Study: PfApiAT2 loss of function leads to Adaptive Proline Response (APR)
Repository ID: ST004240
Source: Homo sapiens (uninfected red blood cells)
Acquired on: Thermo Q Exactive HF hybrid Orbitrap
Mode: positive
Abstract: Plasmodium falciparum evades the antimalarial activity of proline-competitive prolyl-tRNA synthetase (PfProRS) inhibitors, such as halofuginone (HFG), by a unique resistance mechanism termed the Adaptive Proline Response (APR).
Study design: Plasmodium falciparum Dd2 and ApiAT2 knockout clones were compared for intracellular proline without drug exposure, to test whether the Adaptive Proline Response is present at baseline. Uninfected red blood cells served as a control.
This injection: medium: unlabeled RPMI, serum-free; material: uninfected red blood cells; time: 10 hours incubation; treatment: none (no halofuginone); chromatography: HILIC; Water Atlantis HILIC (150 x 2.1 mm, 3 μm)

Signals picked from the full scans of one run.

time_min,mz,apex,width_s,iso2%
10.87,125.987,9.7e5,1,-
10.89,187.218,2.6e5,3,-
10.90,125.986,1.6e6,2,-
10.90,72.081,2.2e5,2,-
10.91,163.133,1.7e6,38,-
10.91,124.087,7.2e5,4,-
10.91,186.215,7.0e5,4,-
10.91,186.230,6.9e5,69,-
10.91,187.218,3.2e5,2,-
10.92,216.096,2.4e5,27,-
10.93,131.162,7.2e5,8,-
10.93,186.213,5.6e5,8,-
10.93,84.960,5.2e5,29,-
10.93,107.070,3.6e5,17,-
10.93,187.218,2.8e5,3,-
10.94,353.935,2.4e5,37,-
10.94,206.085,2.0e5,5,-
10.95,124.087,5.9e5,3,-
10.97,125.986,1.4e6,4,-
10.97,129.139,7.0e5,4,-
10.97,72.081,3.7e5,5,-
10.97,147.113,2.4e5,13,-
10.97,146.154,2.2e5,50,-
10.98,83.060,3.7e5,4,-
10.99,123.595,9.4e5,2,-
10.99,187.218,2.8e5,2,-
11.00,186.214,5.0e5,2,-
11.00,124.087,6.8e5,3,-
11.00,104.107,6.2e5,1,-
11.00,186.213,6.1e5,9,-
11.00,120.102,2.1e5,2,-
11.01,118.065,7.7e5,7,-
11.02,123.595,1.2e6,3,-
11.02,216.096,2.0e5,22,-
11.02,129.139,1.2e6,3,-
11.03,187.218,2.9e5,3,-
11.03,144.982,9.7e5,5,-
11.05,124.087,5.4e5,2,-
11.07,187.218,2.8e5,2,-
11.11,131.163,5.7e5,1,-
11.11,83.060,4.2e5,7,-
11.11,147.076,3.8e5,113,-
11.11,144.982,8.6e5,3,-
11.11,205.154,3.5e5,6,-
11.12,125.986,1.2e6,9,-
11.12,186.215,6.0e5,4,-
11.13,215.089,2.5e5,2,-
11.13,118.065,7.2e5,7,-
11.14,187.218,2.8e5,6,-
11.14,72.081,5.1e5,10,-
11.16,186.213,5.9e5,12,-
11.17,72.081,5.1e5,2,-
11.18,125.986,1.3e6,2,-
11.18,144.982,8.5e5,3,-
11.21,125.986,1.2e6,3,-
11.21,484.276,9.4e5,7,6
11.21,124.087,6.1e5,10,-
11.21,112.112,5.1e5,30,-
11.21,72.081,6.2e5,2,-
11.23,187.218,2.9e5,2,-
11.24,144.982,8.2e5,6,-
11.25,124.087,6.0e5,2,-
11.25,118.086,1.9e6,5,-
11.26,125.986,1.5e6,3,-
11.26,72.081,6.0e5,5,-
11.27,118.086,1.8e6,3,-
11.27,83.060,3.9e5,14,-
11.27,147.162,2.9e5,38,-
11.27,186.213,5.7e5,9,-
11.30,125.986,1.2e6,3,-
11.30,124.087,5.4e5,3,-
11.30,144.982,7.3e5,1,-
11.32,187.218,2.8e5,5,-
11.33,84.960,5.2e5,11,-
11.33,215.089,2.7e5,11,-
11.33,298.187,2.6e5,7,-
11.34,118.087,1.7e6,1,-
11.34,125.986,1.2e6,2,-
11.34,129.102,6.6e5,2,-
11.34,216.096,2.0e5,4,-
11.35,118.086,1.7e6,1,-
11.35,72.081,6.0e5,2,-
11.36,129.102,7.8e5,1,-
11.37,144.982,8.0e5,10,-
11.38,129.102,9.8e5,5,3
11.38,118.086,1.8e6,2,-
11.38,147.168,1.7e6,7,-
11.38,125.986,1.2e6,9,-
11.38,72.081,6.2e5,3,-
11.38,141.958,5.4e5,51,-
11.38,124.087,5.2e5,5,-
11.38,187.218,3.0e5,5,-
11.41,118.065,7.9e5,8,-
11.42,186.213,6.1e5,3,-
11.43,186.213,6.0e5,6,-
11.45,118.086,1.9e6,5,-
11.45,187.218,3.1e5,4,-
11.45,129.139,1.9e6,3,-
11.45,124.087,5.7e5,3,-
11.45,130.086,5.1e5,6,-
